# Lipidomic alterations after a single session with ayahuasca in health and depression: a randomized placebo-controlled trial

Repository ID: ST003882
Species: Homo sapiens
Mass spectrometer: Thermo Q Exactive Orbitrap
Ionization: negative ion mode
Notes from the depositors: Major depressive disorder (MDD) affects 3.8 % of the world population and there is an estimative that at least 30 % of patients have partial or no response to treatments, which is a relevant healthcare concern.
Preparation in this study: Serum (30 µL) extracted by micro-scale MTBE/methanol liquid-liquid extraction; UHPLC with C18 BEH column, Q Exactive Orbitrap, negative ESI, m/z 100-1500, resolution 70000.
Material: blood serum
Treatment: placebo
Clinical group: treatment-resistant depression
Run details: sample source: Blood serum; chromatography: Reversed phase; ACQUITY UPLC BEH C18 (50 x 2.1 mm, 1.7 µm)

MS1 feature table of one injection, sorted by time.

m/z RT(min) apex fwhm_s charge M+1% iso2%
732.944 13.47 3.5e5 9 - - -
748.920 13.47 3.5e5 8 - - -
502.988 13.47 3.4e5 7 - - -
189.980 13.47 3.0e5 19 - - -
525.986 13.47 2.6e5 9 - - -
750.909 13.47 2.6e5 12 - - -
763.013 13.47 2.5e5 12 - - -
159.015 13.47 2.3e5 7 - - -
220.011 13.47 2.3e5 17 - - -
421.051 13.47 2.3e5 11 - - -
700.979 13.47 2.1e5 11 - - -
785.007 13.47 1.8e5 8 - - -
758.958 13.47 1.7e5 5 - - -
383.014 13.48 3.0e5 27 - - -
583.029 13.48 2.5e5 8 - - -
188.010 13.48 2.3e5 17 - - -
836.941 13.48 2.2e5 12 - - -
194.928 13.48 1.7e5 9 - - -
363.008 13.49 3.3e5 13 - - -
572.942 13.49 2.8e5 9 - - -
352.918 13.49 2.8e5 8 - - -
425.041 13.49 2.7e5 9 - - -
443.993 13.49 2.6e5 12 - - -
276.931 13.49 2.3e5 15 - - -
257.140 13.49 2.1e5 12 - - -
912.920 13.49 1.9e5 12 - - -
830.921 13.50 3.3e5 9 - - -
382.982 13.50 2.3e5 8 - - -
520.997 13.50 2.2e5 9 - - -
617.958 13.50 2.1e5 17 - - -
225.113 13.50 1.5e5 11 - - -
616.987 13.51 3.4e5 9 - - -
659.549 13.51 3.0e5 8 - - -
467.205 13.51 3.0e5 6 - - -
209.969 13.51 2.9e5 9 - - -
494.224 13.51 2.6e5 12 - - -
353.137 13.51 2.2e5 12 - - -
423.179 13.51 2.1e5 10 - - -
860.993 13.51 2.0e5 17 - - -
391.198 13.51 1.9e5 5 - - -
